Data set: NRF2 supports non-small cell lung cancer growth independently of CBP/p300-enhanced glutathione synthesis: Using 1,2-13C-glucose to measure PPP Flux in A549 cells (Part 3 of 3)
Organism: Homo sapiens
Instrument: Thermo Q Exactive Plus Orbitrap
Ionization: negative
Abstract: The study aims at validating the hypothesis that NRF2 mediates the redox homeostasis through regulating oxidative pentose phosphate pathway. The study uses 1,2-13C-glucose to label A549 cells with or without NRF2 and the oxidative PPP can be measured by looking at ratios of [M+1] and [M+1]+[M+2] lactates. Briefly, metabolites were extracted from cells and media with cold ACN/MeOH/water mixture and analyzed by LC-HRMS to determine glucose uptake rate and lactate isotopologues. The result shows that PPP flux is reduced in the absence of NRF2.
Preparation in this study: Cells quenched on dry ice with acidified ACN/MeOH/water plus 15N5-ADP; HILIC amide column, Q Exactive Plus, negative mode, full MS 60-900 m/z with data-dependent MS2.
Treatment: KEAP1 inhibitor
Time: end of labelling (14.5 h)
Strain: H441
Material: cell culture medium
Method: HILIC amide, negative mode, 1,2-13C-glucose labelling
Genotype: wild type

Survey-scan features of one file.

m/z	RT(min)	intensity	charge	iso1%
90.018	1.76	8.7e5	-	-
116.933	1.76	2.2e5	-	-
225.052	1.76	1.5e5	-	-
184.009	1.76	7.5e4	-	-
119.016	1.76	1.0e6	-	-
383.881	1.76	4.3e5	-	-
126.904	1.76	1.9e5	-	-
232.031	1.76	1.6e5	-	-
262.091	1.76	1.5e5	-	-
200.999	1.76	8.2e4	-	-
111.007	1.76	7.5e4	-	-
179.046	1.77	7.9e5	1	5
118.055	1.77	1.4e5	-	-
120.015	1.77	7.5e4	-	-
89.023	1.77	4.9e5	-	-
120.037	1.77	1.2e5	-	-
257.054	1.78	7.5e5	-	-
248.846	1.78	5.3e5	-	-
230.034	1.78	3.7e5	-	-
86.032	1.78	2.7e5	-	-
113.023	1.78	1.8e5	-	-
131.034	1.78	1.2e5	-	-
116.970	1.78	8.9e4	-	-
235.072	1.78	8.4e4	-	-
248.944	1.78	7.6e4	-	-
249.104	1.78	2.4e5	-	-
127.000	1.79	9.3e5	-	-
128.003	1.80	8.3e4	-	-
168.066	1.80	7.2e4	-	-
119.016	1.81	9.5e5	-	-
379.252	1.81	8.1e4	-	-
249.002	1.81	8.0e4	-	-
248.941	1.81	7.2e4	-	-
86.023	1.83	1.6e5	-	-
122.024	1.83	7.2e4	-	-
211.097	1.83	1.0e5	-	-
119.016	1.84	1.0e6	-	-
132.037	1.84	7.3e5	-	-
242.043	1.84	4.6e5	-	-
178.050	1.84	1.7e5	-	-
